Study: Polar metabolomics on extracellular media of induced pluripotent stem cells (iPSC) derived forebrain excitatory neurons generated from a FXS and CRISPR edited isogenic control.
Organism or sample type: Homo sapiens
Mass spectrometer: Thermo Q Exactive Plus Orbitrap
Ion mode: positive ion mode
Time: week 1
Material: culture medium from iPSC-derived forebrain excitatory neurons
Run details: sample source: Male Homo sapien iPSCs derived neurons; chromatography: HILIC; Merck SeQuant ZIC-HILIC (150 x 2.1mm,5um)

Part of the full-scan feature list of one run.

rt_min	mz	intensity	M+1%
7.33	160.133	4.2e4	-
7.33	117.072	3.6e4	-
7.33	164.128	3.5e4	-
7.33	105.111	2.7e4	-
7.35	103.039	1.8e5	-
7.35	89.108	1.0e5	-
7.35	146.118	9.0e4	-
7.35	137.984	7.8e4	-
7.35	121.076	7.5e4	-
7.35	173.129	6.7e4	-
7.35	82.014	6.3e4	-
7.35	148.043	5.0e4	-
7.35	175.144	4.9e4	-
7.35	152.107	4.0e4	-
7.35	245.149	3.1e4	-
7.38	107.061	4.7e5	9
7.38	114.092	3.4e5	-
7.38	113.071	3.0e5	-
7.38	116.107	2.9e5	-
7.38	186.112	1.9e5	-
7.38	125.038	1.3e5	-
7.38	149.027	1.2e5	-
7.38	188.035	1.1e5	-
7.38	87.056	9.8e4	-
7.38	146.060	9.3e4	-
7.38	210.017	8.1e4	-
7.38	128.107	7.4e4	-
7.38	179.093	6.2e4	-
7.38	124.076	5.9e4	-
7.38	133.101	5.4e4	-
7.38	200.165	4.4e4	-
7.38	194.129	4.3e4	-
7.38	132.056	4.2e4	-
7.38	181.108	4.2e4	-
7.38	134.060	4.1e4	-
7.38	168.149	3.9e4	-
7.38	231.134	3.9e4	-
7.38	212.139	3.7e4	-
7.38	279.093	3.7e4	-
7.40	112.087	4.8e5	7
7.40	100.112	3.7e5	-
7.40	195.121	1.8e5	-
7.40	163.098	1.0e5	-
7.40	159.149	6.9e4	-
7.40	142.097	6.8e4	-
7.40	114.128	6.6e4	-
7.40	98.097	6.4e4	-
7.40	103.087	6.1e4	-
7.40	209.128	5.8e4	-
7.40	184.181	5.4e4	-
7.40	154.053	5.1e4	-
7.40	134.118	4.9e4	-
7.40	122.060	4.9e4	-
7.40	261.121	4.4e4	-
7.40	177.139	3.6e4	-
7.40	210.124	2.9e4	-
7.42	292.035	8.2e4	-
7.42	153.066	4.4e4	-
7.42	223.144	3.6e4	-
7.42	178.035	3.1e4	-
7.45	100.040	6.1e4	-
7.45	284.197	6.1e4	-
7.45	172.169	4.6e4	-
7.47	98.072	4.7e5	-
7.47	113.071	3.3e5	-
7.47	199.083	2.0e5	-
7.47	85.077	1.3e5	-
7.47	99.092	1.0e5	-
7.47	428.275	8.8e4	-
7.47	182.056	5.5e4	-
7.47	173.916	5.4e4	-
7.47	204.066	4.4e4	-
7.47	272.185	3.5e4	-
7.50	255.101	4.6e5	-
7.50	123.055	4.1e5	-
7.50	149.023	3.0e5	-
7.50	161.096	1.1e5	-
7.50	170.129	6.4e4	-
7.50	132.089	5.5e4	-
7.50	283.070	3.8e4	-
7.50	184.030	3.7e4	-
7.52	214.943	5.8e4	-
7.52	178.098	4.3e4	-
7.52	163.075	3.5e4	-
7.54	181.061	2.7e5	-
7.54	137.065	1.2e5	-
7.54	126.103	6.2e4	-
7.54	71.061	4.8e4	-
7.54	212.080	4.6e4	-
7.54	166.061	3.7e4	-
7.57	124.087	4.4e5	-
7.57	169.074	1.8e5	-
7.57	80.948	1.8e5	-
7.57	316.100	1.5e5	-
7.57	212.084	1.5e5	-
7.57	402.148	1.0e5	-
7.57	341.075	9.5e4	-
7.57	338.082	7.7e4	-
7.57	172.060	6.4e4	-
7.57	308.134	5.3e4	-
